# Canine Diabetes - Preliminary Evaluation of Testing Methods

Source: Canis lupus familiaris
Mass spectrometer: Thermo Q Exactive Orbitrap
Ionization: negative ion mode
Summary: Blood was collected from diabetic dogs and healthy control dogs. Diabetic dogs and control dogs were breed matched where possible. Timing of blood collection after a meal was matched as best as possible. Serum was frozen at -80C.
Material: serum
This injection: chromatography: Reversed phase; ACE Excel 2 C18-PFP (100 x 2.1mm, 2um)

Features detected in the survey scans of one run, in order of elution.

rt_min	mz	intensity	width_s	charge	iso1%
0.07	128.9597	2.3e5	1	-	-
0.07	240.9109	2.1e5	1	-	-
0.07	121.0295	1.8e5	1	-	-
0.07	143.9237	1.7e5	1	-	-
0.07	189.9309	1.7e5	1	-	-
0.07	378.9183	1.6e5	1	-	-
0.07	320.8883	1.6e5	1	-	-
0.07	308.8636	1.4e5	1	-	-
0.07	113.9808	1.4e5	2	-	-
0.07	136.8629	1.4e5	2	-	-
0.07	140.9861	1.2e5	3	-	-
0.07	139.8971	1.2e5	1	-	-
0.07	137.0243	1.1e5	1	-	-
0.07	264.9342	1.0e5	1	-	-
0.07	150.9828	9.9e4	3	-	-
0.07	177.8999	9.7e4	2	-	-
0.07	154.9742	8.4e4	1	-	-
0.07	145.9418	7.9e4	1	-	-
0.07	213.0552	7.6e4	1	-	-
0.07	472.8331	7.5e4	1	-	-
0.07	143.9389	5.3e5	1	-	-
0.07	107.0250	3.4e5	1	-	-
0.07	92.0250	3.3e5	2	-	-
0.07	125.0357	3.3e5	1	-	-
0.07	111.0200	2.7e5	1	-	-
0.07	152.9785	2.6e5	9	-	-
0.07	231.9314	2.2e5	2	1	12
0.07	140.0466	2.1e5	1	-	-
0.07	164.9569	2.1e5	1	-	-
0.07	152.0465	1.9e5	1	-	-
0.07	123.0201	1.7e5	2	-	-
0.07	95.0247	1.6e5	1	-	-
0.07	164.0466	1.4e5	1	-	-
0.07	137.0356	1.3e5	1	-	-
0.07	121.0407	1.3e5	1	-	-
0.07	255.9160	1.1e5	1	-	-
0.07	97.0404	1.1e5	1	-	-
0.07	82.0293	8.4e4	1	-	-
0.07	140.9393	7.9e4	2	-	-
0.07	207.9311	7.7e4	1	-	-
0.07	91.0298	7.3e4	2	-	-
0.07	130.0145	4.7e5	4	-	-
0.07	114.0196	2.1e5	22	-	-
0.07	112.0039	1.9e5	7	-	-
0.07	124.0278	1.7e5	1	-	-
0.07	155.9914	1.3e5	1	-	-
0.07	96.9598	1.1e5	33	-	-
0.07	102.0195	1.0e5	11	-	-
0.07	157.0254	9.4e4	2	-	-
0.07	139.0150	8.5e4	1	-	-
0.08	103.0034	3.0e5	8	-	-
0.08	199.9812	1.1e5	2	-	-
0.08	171.9105	8.8e4	2	-	-
0.08	344.8797	8.1e4	31	-	-
0.08	160.9178	7.2e4	32	-	-
0.08	178.8839	1.8e5	21	-	-
0.08	185.9130	1.5e5	3	-	-
0.09	101.0242	1.1e5	10	-	-
0.10	164.8360	1.8e5	17	-	-
0.10	82.9713	7.3e4	28	-	-
0.11	164.9271	3.6e5	33	-	-
0.11	166.9242	1.2e5	33	-	-
0.11	92.0066	1.0e5	4	-	-
0.11	199.8049	7.9e4	10	-	-
0.12	197.8078	1.6e5	10	-	-
0.12	160.8420	5.9e5	14	1	3
0.13	89.0237	8.9e4	2	-	-
0.14	92.0250	4.3e5	7	1	5
0.14	75.0081	1.3e5	34	-	-
0.16	138.0309	1.2e5	12	-	-
0.16	72.9925	5.3e5	33	-	-
0.16	103.0146	1.8e5	33	-	-
0.18	89.0091	1.4e5	4	-	-
0.23	195.8108	1.3e5	11	-	-
0.23	257.8189	9.6e4	12	-	-
0.23	255.8220	9.4e4	10	-	-
0.23	112.9989	2.5e5	31	-	-
0.27	100.9879	8.4e4	5	-	-
0.28	92.0250	1.9e5	3	-	-
0.29	88.9665	1.3e5	2	-	-
0.30	118.9985	5.7e5	33	-	-
0.33	92.0250	1.5e5	3	-	-
0.34	100.9879	8.3e4	3	-	-
0.34	88.8990	8.3e4	1	-	-
0.34	198.9362	1.7e5	33	-	-
0.35	89.0238	1.4e5	32	-	-
0.36	148.9545	9.6e4	33	-	-
0.37	88.8993	8.8e4	2	-	-
0.37	186.9647	1.4e5	32	-	-
0.38	89.0749	1.1e5	2	-	-
0.38	92.0066	1.5e5	23	-	-
0.38	178.9833	1.8e5	28	1	4
0.39	134.9938	1.6e5	31	-	-
0.39	92.0249	1.1e5	1	-	-
0.39	100.9879	9.4e4	11	-	-
0.42	83.0245	1.8e5	15	-	-
0.43	87.0084	3.1e5	33	-	-
0.45	96.9692	3.9e5	33	-	-
0.46	88.9651	1.7e5	29	-	-
0.46	88.8989	8.4e4	3	-	-
0.46	89.0749	9.1e4	1	-	-
0.52	196.9205	8.9e4	31	-	-
0.53	133.0142	1.4e5	29	-	-
0.53	117.9862	1.5e5	32	-	-
0.54	222.9355	1.2e5	32	-	-
0.55	221.9405	8.5e4	33	-	-
0.56	100.9879	9.6e4	2	-	-
0.56	127.0149	7.8e4	35	-	-
0.56	232.9026	4.1e5	31	-	-
0.56	90.9919	3.6e5	33	-	-
0.56	322.8977	2.3e5	31	-	-
0.56	232.9743	1.3e5	28	-	-
0.56	188.9128	3.7e5	32	1	5
0.57	195.8108	1.4e5	4	-	-
0.57	204.9794	1.1e5	26	-	-
0.57	298.9165	2.7e5	26	-	-
0.57	197.8078	1.8e5	4	-	-
0.57	199.8049	9.4e4	3	-	-
0.58	150.9627	8.7e4	33	-	-
0.59	176.9619	3.2e5	5	-	-
0.60	130.9836	9.1e4	3	1	9
0.60	148.9495	9.0e4	3	-	-
0.60	146.9611	5.2e5	6	1	3
0.60	172.9404	4.0e5	22	-	-
0.60	290.9479	3.8e5	3	1	21
0.60	216.9298	1.8e5	29	-	-
0.60	304.9141	1.7e5	3	-	-
0.60	256.9550	1.5e5	5	-	-
0.60	302.8983	9.3e4	2	-	-
0.60	208.9169	9.2e4	32	-	-
0.61	288.9364	1.1e5	2	1	24
0.61	240.8967	9.0e4	3	-	-
0.61	176.8255	7.7e4	2	-	-
0.61	418.9031	2.8e5	3	1	12
0.61	136.8721	9.8e4	1	-	-
0.61	178.9489	9.0e4	4	-	-
0.61	180.8619	8.9e4	1	-	-
0.61	134.8751	7.9e4	1	-	-
0.61	240.9278	4.1e5	2	-	-
0.61	146.9466	2.9e5	1	-	-
0.61	150.9828	2.2e5	7	-	-
0.61	284.9174	1.3e5	3	-	-
0.61	224.9505	1.2e5	2	-	-
0.61	440.8851	9.9e4	1	-	-
0.61	204.9568	9.7e4	5	-	-
0.61	148.9437	9.6e4	1	-	-
0.61	530.8806	8.9e4	1	-	-
0.61	286.9338	8.3e4	2	-	-
0.61	328.9072	8.2e4	2	-	-
0.61	330.9243	7.8e4	2	-	-
0.61	232.9146	7.7e4	3	-	-
0.62	228.9599	5.7e5	4	1	6
0.62	310.9311	4.3e5	1	1	5
0.62	308.9154	3.3e5	1	-	-
0.62	340.9366	1.5e5	1	-	-
0.62	236.9159	1.3e5	1	-	-
0.62	164.9567	1.2e5	1	-	-
0.62	222.9469	1.0e5	33	-	-
0.62	172.9702	9.9e4	2	-	-
0.62	352.9061	7.2e4	1	-	-
0.62	268.9526	5.5e5	2	1	7
0.62	378.9181	4.6e5	2	1	6
0.62	128.9804	2.7e5	2	-	-
0.62	178.9573	2.2e5	3	-	-
0.62	362.9403	2.2e5	2	1	26
0.62	294.9532	1.8e5	2	1	18
0.62	376.9029	1.8e5	1	-	-
0.62	582.8880	1.6e5	2	-	-
0.62	304.9031	1.5e5	1	-	-
0.62	444.8911	1.5e5	1	-	-
0.62	123.9020	1.2e5	1	-	-
0.62	512.8795	1.1e5	1	-	-
0.62	125.8998	8.5e4	1	-	-
0.62	244.9287	8.0e4	2	-	-
0.62	430.9284	7.7e4	2	-	-
0.62	470.9258	7.1e4	1	-	-
0.62	536.8957	5.9e5	1	1	13
0.62	446.9036	5.7e5	2	1	10
0.62	358.9221	5.4e5	2	1	10
0.62	380.9040	5.4e5	2	-	-
0.62	334.9243	5.4e5	2	1	7
0.62	448.8911	4.1e5	2	1	9
0.62	516.8780	3.2e5	2	1	25
0.62	402.9110	3.0e5	2	-	-
0.62	514.8946	2.3e5	2	-	-
0.62	446.8753	2.1e5	2	1	17
0.62	292.9506	1.5e5	3	-	-
0.62	490.8659	1.4e5	2	-	-
0.62	378.8882	1.2e5	2	-	-
0.62	112.9531	1.1e5	1	-	-
0.62	184.9701	1.1e5	2	-	-
0.62	336.9409	9.5e4	2	-	-
0.62	394.8906	8.8e4	2	-	-
0.62	140.9806	8.7e4	3	-	-
0.62	155.9914	8.3e4	3	-	-
0.62	692.8415	8.1e4	2	-	-
0.63	648.8750	5.8e5	1	1	14
0.63	584.8655	3.0e5	2	1	33
0.63	114.9361	2.5e5	1	-	-
0.63	788.8306	1.7e5	2	1	78
0.63	514.8608	1.6e5	2	1	30
0.63	856.8186	1.4e5	2	1	62
0.63	116.9344	1.2e5	1	-	-
0.63	718.8476	1.0e5	2	-	-
0.63	760.8535	1.0e5	1	-	-
0.63	558.8842	9.4e4	2	-	-
0.63	551.8800	9.1e4	1	1	57
0.63	650.8346	7.9e4	1	-	-
0.63	356.9058	7.7e4	2	-	-
0.63	586.8815	6.1e5	2	1	25
0.63	790.8438	3.8e5	2	-	-
0.63	652.8541	2.5e5	2	1	46
0.63	720.8435	2.2e5	2	1	51
0.63	926.8196	2.2e5	2	1	62
0.63	756.8513	1.3e5	2	-	-
0.63	687.8618	1.2e5	2	-	-
0.63	619.8678	9.6e4	2	-	-
0.63	924.8065	9.6e4	2	1	91
0.63	786.8328	9.4e4	2	-	-
0.63	718.8286	8.9e4	2	-	-
0.63	719.8538	7.5e4	2	-	-
0.63	654.8693	5.6e5	2	1	46
0.63	722.8565	5.0e5	2	1	50
0.63	858.8320	3.3e5	2	1	63
0.63	757.8587	1.8e5	2	-	-
0.63	825.8464	1.8e5	2	-	-
0.63	621.8833	1.4e5	2	-	-
0.63	893.8326	1.1e5	2	-	-
0.63	602.8455	8.8e4	2	-	-
0.63	823.8388	7.8e4	2	-	-
0.63	758.3593	7.7e4	2	-	-
0.64	620.8764	1.3e5	2	-	-
0.64	963.3288	1.2e5	2	-	-
0.64	824.8362	8.3e4	1	-	-
0.64	994.8061	7.8e4	2	-	-
0.64	724.3669	7.4e4	2	-	-
0.64	962.8281	3.4e5	2	-	-
0.64	689.8712	2.2e5	2	-	-
0.64	791.8519	2.2e5	2	-	-
0.64	834.8405	2.1e5	2	1	23
0.64	732.8614	1.9e5	2	1	30
0.64	895.3420	1.4e5	2	-	-
0.64	961.8200	1.1e5	1	-	-
0.64	970.8142	1.0e5	2	-	-
0.64	894.8413	4.9e5	2	1	15
0.64	759.3678	2.6e5	2	2	54
0.64	808.8346	2.5e5	2	1	16
0.64	861.3488	2.3e5	2	2	89
0.64	827.3558	2.1e5	2	1	10
0.64	691.3809	2.0e5	2	2	42
0.64	698.8666	1.9e5	2	1	19
0.64	944.8087	1.2e5	1	-	-
0.64	869.3343	8.8e4	1	-	-
0.64	835.3426	8.3e4	1	2	59
0.64	690.3727	8.0e4	2	-	-
0.64	801.3468	7.5e4	1	2	73
0.65	536.8846	6.4e5	1	-	-
0.65	996.8224	2.7e5	2	-	-
0.65	766.8535	2.7e5	2	1	19
0.65	793.3609	2.2e5	2	2	144
0.65	622.8912	2.1e5	2	-	-
0.65	868.8358	2.0e5	2	-	-
0.65	929.3374	1.9e5	1	2	96
0.65	876.8211	1.6e5	2	1	28
0.65	208.9373	1.5e5	1	-	-
0.65	451.9114	1.0e5	2	-	-
0.65	670.8489	8.7e4	2	-	-
0.65	604.8715	5.7e5	2	1	11
0.65	866.8031	4.7e5	1	1	16
0.65	264.9342	4.3e5	2	-	-
0.65	672.8593	3.9e5	2	1	16
0.65	934.7908	3.6e5	1	-	-
0.65	740.8465	3.1e5	2	1	17
0.65	795.8354	2.7e5	1	-	-
0.65	761.8435	2.4e5	1	1	30
0.65	863.8242	2.3e5	1	-	-
0.65	829.8324	2.2e5	1	1	25
0.65	800.8480	2.2e5	1	1	24
0.65	693.8558	2.2e5	1	-	-
0.65	725.3736	2.2e5	2	-	-
0.65	897.8192	2.0e5	1	-	-
0.65	931.8101	1.8e5	1	-	-
0.65	936.8218	1.7e5	2	-	-
0.65	902.8287	1.6e5	2	-	-
0.65	625.8679	1.2e5	1	-	-
0.65	298.9065	9.9e4	1	-	-
0.65	388.8762	9.4e4	1	-	-
0.65	767.3538	9.2e4	1	-	-
0.65	320.8885	8.4e4	1	-	-
0.65	524.8506	8.3e4	1	-	-
0.65	803.8262	7.9e4	1	-	-
0.65	769.8316	7.9e4	1	-	-
0.65	270.8910	7.4e4	1	-	-
0.65	662.8402	6.0e5	1	-	-
0.65	400.9091	5.7e5	2	1	7
0.65	798.8158	5.5e5	1	-	-
0.65	730.8284	5.1e5	1	-	-
0.65	232.9349	3.5e5	1	-	-
0.65	128.9596	3.2e5	2	-	-
0.65	727.8491	3.0e5	1	-	-
0.65	659.8611	1.8e5	1	-	-
0.65	113.9807	1.5e5	3	-	-
0.65	98.9556	1.5e5	1	-	-
0.65	965.8059	1.1e5	1	-	-
0.65	166.9433	9.8e4	1	-	-
0.65	260.8727	7.8e4	1	-	-
0.65	196.9467	7.8e4	2	-	-
0.65	610.8259	7.6e4	1	-	-
0.66	850.8193	4.3e5	1	-	-
0.66	918.8062	2.7e5	1	-	-
0.66	685.8653	2.6e5	1	-	-
0.66	787.8463	2.6e5	1	-	-
0.66	753.8525	2.5e5	1	-	-
0.66	244.8878	4.0e5	1	-	-
0.66	304.9035	3.4e5	1	-	-
0.66	772.8045	3.1e5	1	-	-
0.66	236.9160	2.9e5	1	-	-
0.66	312.8767	2.6e5	1	-	-
0.66	154.9187	2.2e5	1	-	-
0.66	584.8209	1.8e5	1	-	-
0.66	246.8850	1.7e5	1	-	-
0.66	176.9006	1.5e5	1	-	-
0.66	676.7261	4.6e5	1	-	-
0.66	552.7767	3.8e5	1	-	-
0.66	368.8714	3.3e5	1	-	-
0.66	494.8178	3.0e5	1	-	-
0.66	234.8590	1.9e5	1	-	-
0.66	294.8746	1.7e5	1	-	-
0.67	600.7064	5.9e5	1	-	-
0.67	484.7891	5.9e5	1	-	-
0.67	538.7540	5.5e5	1	-	-
0.67	426.8302	4.6e5	1	-	-
0.67	610.7353	4.4e5	1	-	-
0.67	606.7413	3.8e5	1	-	-
0.67	666.6974	3.3e5	1	-	-
0.67	602.7037	2.5e5	1	-	-
0.67	312.8634	2.2e5	1	-	-
0.67	314.8609	1.9e5	1	-	-
0.67	544.7454	1.7e5	1	-	-
0.67	724.6564	1.5e5	1	-	-
0.67	148.9436	1.5e5	2	-	-
0.67	614.6848	1.3e5	1	-	-
0.67	226.8870	1.1e5	1	-	-
0.67	528.7254	4.7e5	3	-	-
0.67	592.6743	4.5e5	3	-	-
0.67	656.6697	4.1e5	1	-	-
0.67	658.6656	3.8e5	1	-	-
0.67	596.7130	3.7e5	1	-	-
0.67	206.9725	3.3e5	9	-	-
0.67	292.8520	2.7e5	3	-	-
0.67	534.7157	2.5e5	3	-	-
0.67	476.7572	2.4e5	3	-	-
0.67	716.6242	2.0e5	1	-	-
0.67	714.6276	2.0e5	1	-	-
0.67	372.8198	1.9e5	3	-	-
0.67	660.6627	1.6e5	1	-	-
0.67	832.5396	1.5e5	1	-	-
0.67	418.7990	1.3e5	2	-	-
0.67	585.6637	1.3e5	1	-	-
0.67	555.6848	1.0e5	2	-	-
0.67	774.5819	9.0e4	1	-	-
0.67	524.6869	4.8e5	3	-	-
0.67	648.6369	4.4e5	2	1	30
0.67	350.8110	3.7e5	3	-	-
0.67	408.7697	3.5e5	3	-	-
0.67	586.6847	3.2e5	3	-	-
0.67	706.5972	2.5e5	2	-	-
0.67	708.5927	2.0e5	2	-	-
0.67	704.5996	1.6e5	2	-	-
0.67	158.9785	1.6e5	1	-	-
0.67	608.6359	1.4e5	2	-	-
0.67	583.6642	1.1e5	1	-	-
0.67	614.6412	1.1e5	2	-	-
0.67	671.6012	8.1e4	1	-	-
0.68	466.7284	5.7e5	3	-	-
0.68	628.5789	5.0e5	2	1	38
0.68	518.6983	3.9e5	2	-	-
0.68	646.6403	3.6e5	3	-	-
0.68	224.8648	2.9e5	3	-	-
0.68	213.0856	2.0e5	2	-	-
0.68	680.5058	1.8e5	1	-	-
0.68	822.5096	1.7e5	2	-	-
0.68	810.4850	1.7e5	2	-	-
0.68	649.5247	1.7e5	1	-	-
0.68	551.6695	1.5e5	2	-	-
0.68	824.5071	1.5e5	2	-	-
0.68	613.6436	1.4e5	2	-	-
0.68	622.5469	1.3e5	1	-	-
0.68	653.5408	1.3e5	2	-	-
0.68	596.5800	1.2e5	1	-	-
0.68	764.5539	1.1e5	2	-	-
0.68	503.6313	8.9e4	1	-	-
0.68	398.7406	5.6e5	3	-	-
0.68	638.6081	5.2e5	2	1	38
0.68	576.6570	4.5e5	2	-	-
0.68	802.4587	4.1e5	2	-	-
0.68	806.4562	3.7e5	2	-	-
0.68	814.4806	3.6e5	2	-	-
0.68	508.6689	3.6e5	2	-	-
0.68	458.6965	3.5e5	2	-	-
